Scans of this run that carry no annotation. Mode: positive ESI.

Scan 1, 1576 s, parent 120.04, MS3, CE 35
93.08 100
69.42 37

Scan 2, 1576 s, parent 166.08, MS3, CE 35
120.05 100
148.80 11
66.48 9

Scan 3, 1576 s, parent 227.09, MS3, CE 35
209.14 100
116.10 20
181.08 17

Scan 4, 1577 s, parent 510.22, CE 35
166.05 100
182.99 63
492.05 9
344.59 8
456.53 7
486.54 6
500.77 6
164.99 5
501.70 5
498.51 4

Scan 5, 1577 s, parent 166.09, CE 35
120.98 100
120.04 16
149.87 11

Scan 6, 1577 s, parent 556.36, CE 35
391.34 100
538.20 90
390.69 63
517.85 47
356.26 43
540.88 35
443.16 33
382.20 31
499.31 30
514.19 26
434.17 25
510.81 23
245.05 21
384.95 19
369.58 19
475.24 19
314.04 17
372.50 17

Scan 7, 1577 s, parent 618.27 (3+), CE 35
664.46 100
569.27 72
715.97 61
1805.93 55
600.54 50
472.36 47
453.14 46
931.07 44
654.27 43
556.33 43
690.76 42
401.24 41
827.50 40
461.65 38
586.00 34
634.84 30
701.69 29
708.84 28

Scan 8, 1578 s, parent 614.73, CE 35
605.07 100
449.32 71
601.82 67
485.68 65
469.15 54
539.01 52
600.48 42
596.72 41
470.94 36
545.99 32
369.32 32
316.17 31
493.08 30
477.52 30
498.13 29
597.41 28
429.54 28
235.22 27

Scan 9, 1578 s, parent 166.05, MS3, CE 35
119.99 100
148.93 21

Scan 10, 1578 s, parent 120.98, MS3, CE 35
94.02 100
92.85 5

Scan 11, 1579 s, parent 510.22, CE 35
166.06 100
183.05 62
500.91 33
344.90 20
460.81 13
492.30 13
428.20 9
487.78 8
165.09 7
441.90 7
427.17 6
457.38 6
469.51 6
484.17 6
146.90 5
287.42 5
504.00 5
395.28 4

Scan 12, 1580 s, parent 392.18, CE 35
228.18 100
227.02 89
165.97 46
167.00 45
375.12 13
384.70 7
121.01 5

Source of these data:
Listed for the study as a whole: food metagenome, blank sample
Mass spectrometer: LTQ-FT (Thermo Fisher Scientific)
This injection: organism: food metagenome; food: Pork hum
Dataset: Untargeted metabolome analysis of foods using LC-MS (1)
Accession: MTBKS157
